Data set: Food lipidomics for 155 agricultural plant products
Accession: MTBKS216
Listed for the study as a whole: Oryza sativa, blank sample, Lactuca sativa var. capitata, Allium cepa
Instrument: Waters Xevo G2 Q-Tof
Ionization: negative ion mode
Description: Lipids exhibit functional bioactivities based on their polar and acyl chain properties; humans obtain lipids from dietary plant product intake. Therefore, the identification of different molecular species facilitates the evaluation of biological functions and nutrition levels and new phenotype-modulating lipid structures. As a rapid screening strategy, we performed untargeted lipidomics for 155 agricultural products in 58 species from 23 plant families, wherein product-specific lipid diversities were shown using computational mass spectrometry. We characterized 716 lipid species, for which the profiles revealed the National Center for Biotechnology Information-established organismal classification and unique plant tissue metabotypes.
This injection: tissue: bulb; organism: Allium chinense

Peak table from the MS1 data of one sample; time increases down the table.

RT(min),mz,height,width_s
12.22,142.880,3.1e2,2
12.22,197.808,6.0e2,5
12.23,146.968,6.0e2,6
12.23,124.051,3.2e2,3
12.23,696.470,2.2e2,2
12.23,699.505,1.8e2,2
12.24,134.031,3.7e2,1
12.24,494.111,1.8e2,3
12.24,299.201,6.0e2,3
12.24,219.844,5.7e2,9
12.24,318.722,2.9e2,2
12.24,123.056,2.9e2,3
12.24,697.493,2.5e2,2
12.25,187.941,3.3e2,2
12.25,243.950,3.3e2,2
12.25,107.025,2.0e2,4
12.25,319.233,2.0e2,2
12.25,121.042,2.0e2,1
12.26,320.715,6.2e2,4
12.26,148.050,2.7e2,4
12.26,231.930,2.2e2,2
12.26,286.755,3.6e2,1
12.26,255.818,2.7e2,2
12.26,698.479,1.8e2,1
12.27,324.713,7.0e2,1
12.27,133.018,3.2e2,1
12.27,261.890,2.7e2,2
12.27,139.002,2.4e2,2
12.27,344.189,2.3e2,3
12.28,219.850,5.0e2,3
12.28,191.861,2.3e2,3
12.28,783.597,4.1e2,2
12.28,201.962,2.4e2,2
12.28,125.038,1.8e2,2
12.29,231.935,2.4e2,1
12.29,146.878,2.0e2,2
12.29,109.043,6.9e2,4
12.29,106.041,2.6e2,2
12.30,119.947,2.4e2,3
12.30,695.467,5.5e2,7
12.31,221.842,4.7e2,3
12.31,322.712,4.2e2,1
12.31,130.040,1.9e2,3
12.32,197.810,6.8e2,5
12.33,697.489,3.5e2,2
12.33,243.896,2.2e2,2
12.33,199.805,2.7e2,2
12.34,255.823,3.1e2,2
12.34,180.862,2.4e2,3
12.34,257.821,2.2e2,2
12.35,320.718,6.8e2,5
12.35,119.946,4.8e2,1
12.35,157.933,2.2e2,4
12.35,101.932,2.1e2,2
12.36,187.938,2.9e2,2
12.36,121.040,2.5e2,3
12.36,201.952,2.0e2,1
12.36,695.467,5.1e2,1
12.36,106.042,2.4e2,2
12.37,672.472,3.0e2,6
12.37,492.107,2.6e2,2
12.37,107.028,2.4e2,2
12.37,130.039,1.8e2,2
12.38,146.966,4.5e2,1
12.38,261.893,2.8e2,2
12.39,182.839,3.2e2,3
12.39,162.841,2.7e2,1
12.39,113.001,2.6e2,2
12.39,324.719,2.4e2,2
12.39,159.971,2.1e2,2
12.39,146.970,3.3e2,2
12.39,673.481,2.6e2,1
12.39,243.958,2.3e2,2
12.40,199.806,2.8e2,4
12.40,134.894,2.0e2,3
12.40,137.035,2.5e2,1
12.41,324.711,2.2e2,2
12.41,697.485,1.8e2,3
12.42,320.718,4.8e2,2
12.42,698.483,2.9e2,1
12.43,257.814,2.8e2,2
12.44,195.811,4.7e2,7
12.45,231.929,2.6e2,2
12.45,669.459,1.9e2,3
12.45,699.492,1.8e2,2
12.45,695.469,5.4e2,3
12.46,221.844,4.2e2,8
12.46,134.031,2.2e2,3
12.47,243.957,1.9e2,3
12.48,160.894,2.7e2,2
12.48,320.715,4.9e2,6
12.49,136.052,3.6e2,2
12.49,187.943,2.2e2,2
12.49,148.048,2.2e2,2
12.50,148.054,5.3e2,2
12.50,197.809,6.4e2,6
12.51,671.457,6.7e2,2
12.51,134.896,2.8e2,3
12.51,146.877,1.8e2,2
12.52,106.041,2.3e2,2
12.52,197.812,6.7e2,2
12.53,430.625,3.2e2,2
12.53,219.843,5.2e2,2
12.53,123.056,2.2e2,2
12.54,299.200,5.7e2,3
12.54,142.882,5.0e2,4
12.54,107.025,3.0e2,2
12.54,188.951,2.9e2,2
12.55,106.041,5.1e2,1
12.56,221.841,4.0e2,2
12.56,255.824,2.1e2,2
12.56,187.941,2.0e2,5
12.57,672.467,3.3e2,5
12.57,101.933,2.7e2,2
12.59,669.462,3.0e2,1
12.59,119.946,2.9e2,4
12.60,695.472,5.3e2,5
12.60,182.839,1.8e2,5
12.61,159.981,2.7e2,3
12.61,146.967,6.1e2,3
12.61,107.023,4.6e2,1
12.62,697.475,4.6e2,3
12.62,672.476,2.9e2,2
12.63,318.720,4.4e2,2
12.63,134.037,2.8e2,4
12.63,106.041,3.0e2,1
12.64,197.805,3.2e2,2
12.64,231.935,2.0e2,2
12.64,299.201,4.9e2,4
12.64,324.715,3.4e2,3
12.64,124.053,2.0e2,5
12.65,320.716,4.9e2,6
12.66,187.945,3.2e2,2
12.67,146.966,5.6e2,8
12.67,100.940,2.7e2,2
12.67,134.892,1.9e2,3
12.69,695.461,5.3e2,1
12.69,318.715,2.7e2,3
12.69,197.812,4.8e2,5
12.69,673.481,3.7e2,2
12.69,221.844,3.2e2,5
12.69,102.931,2.6e2,2
12.69,699.502,2.5e2,1
12.70,320.718,5.8e2,2
12.71,134.035,1.9e2,2
12.71,101.932,2.4e2,2
12.72,299.195,3.1e2,4
12.74,324.712,3.6e2,1
12.74,699.485,3.4e2,3
12.74,162.893,2.1e2,2
12.75,199.800,3.7e2,2
12.75,322.719,5.7e2,2
12.75,142.887,3.7e2,2
12.75,695.472,6.4e2,4
12.76,182.841,2.5e2,2
12.77,322.706,3.8e2,2
12.77,107.027,2.1e2,2
12.77,322.715,6.9e2,4
12.77,673.481,3.6e2,3
12.77,157.934,2.5e2,2
12.78,221.838,5.9e2,4
12.78,223.839,3.6e2,1
12.78,187.860,5.3e2,2
12.78,299.198,5.7e2,1
12.78,182.837,2.0e2,4
12.79,699.501,2.8e2,6
12.79,162.840,4.6e2,3
12.80,146.938,4.4e2,2
12.80,261.891,4.0e2,3
12.80,142.883,2.4e2,2
12.80,189.861,2.0e2,3
12.81,187.943,7.0e2,2
12.81,257.816,5.5e2,1
12.81,157.929,2.8e2,3
12.81,231.932,2.4e2,3
12.82,695.478,7.0e2,2
12.82,195.810,3.9e2,2
12.82,191.021,2.1e2,2
12.83,673.472,4.2e2,3
12.83,144.924,2.2e2,2
12.83,297.868,3.7e2,2
12.83,162.893,2.0e2,3
12.84,261.893,4.5e2,4
12.84,160.841,4.0e2,3
12.84,263.890,1.8e2,2
12.84,320.715,6.3e2,3
12.84,158.977,4.0e2,3
12.84,673.483,3.9e2,3
12.84,146.940,3.6e2,1
12.85,695.464,6.7e2,4
12.85,322.711,5.7e2,3
12.85,255.818,3.0e2,4
12.85,187.860,2.7e2,3
12.85,669.439,2.4e2,1
12.85,123.054,2.0e2,2
12.86,106.041,3.0e2,3
12.87,243.892,2.8e2,2
12.88,107.024,3.5e2,2
12.88,160.840,3.3e2,2
12.89,146.940,2.2e2,2
